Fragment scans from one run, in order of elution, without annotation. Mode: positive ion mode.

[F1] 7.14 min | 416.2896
108.081 10
136.079 8
154.086 17
182.085 15
184.079 8
200.093 6
202.093 26
203.093 5
248.100 6
296.262 5
322.275 11
368.284 5
370.278 100
371.283 21
372.279 8
416.284 14

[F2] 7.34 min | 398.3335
98.061 4
128.072 4
138.130 14
156.066 4
166.124 6
184.135 21
185.139 3
212.130 6
230.139 4
352.323 100
353.326 23

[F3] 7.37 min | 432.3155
117.072 5
120.083 5
172.115 21
200.111 23
201.109 5
218.120 72
219.123 16
246.115 10
386.304 100
387.309 31
388.312 5
432.313 6

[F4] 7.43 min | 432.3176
172.115 15
200.110 12
218.120 49
219.123 8
246.115 12
264.126 3
386.306 100
387.309 28
388.311 4

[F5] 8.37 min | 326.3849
186.226 20
326.382 100

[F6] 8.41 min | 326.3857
184.209 19
186.225 100
187.227 17

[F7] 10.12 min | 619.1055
225.061 11
267.944 15
289.948 11
309.956 11
311.946 11
331.961 17
351.962 21
352.944 11
373.965 13
393.971 41
413.973 26
415.975 18
455.992 27
475.993 29
477.989 50
540.003 100
558.010 38
619.098 92

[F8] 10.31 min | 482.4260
98.061 5
128.072 7
138.131 9
156.066 6
166.127 6
184.134 24
212.129 13
230.138 14
436.414 100
437.421 30
438.423 7

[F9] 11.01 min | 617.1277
223.067 64
224.072 43
225.053 57
227.038 33
281.055 47
282.054 25
287.012 25
299.064 100
300.067 51
301.062 73
302.057 30
355.070 45
356.069 29
357.067 78
540.003 29

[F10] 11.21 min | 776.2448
223.065 31
225.049 14
266.999 11
281.053 15
285.011 26
286.012 8
299.062 41
300.065 12
341.020 10
355.071 100
356.072 30
357.069 15
359.029 42
360.029 9
361.026 8
371.101 14
373.084 8
429.088 19

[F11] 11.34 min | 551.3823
263.202 6
312.180 4
313.182 100
314.188 11
551.378 18

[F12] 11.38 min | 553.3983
263.202 4
313.183 100
314.185 14
315.181 4

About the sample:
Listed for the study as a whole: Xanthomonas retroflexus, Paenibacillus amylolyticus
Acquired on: microTOF LC
Study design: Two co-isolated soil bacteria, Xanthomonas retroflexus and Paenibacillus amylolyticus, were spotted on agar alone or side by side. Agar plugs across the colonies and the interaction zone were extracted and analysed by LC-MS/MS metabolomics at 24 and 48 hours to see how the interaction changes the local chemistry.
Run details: time: 48 h; medium: 50% tryptic soy agar; extract: pooled methanol, butanol and ethyl acetate
Title: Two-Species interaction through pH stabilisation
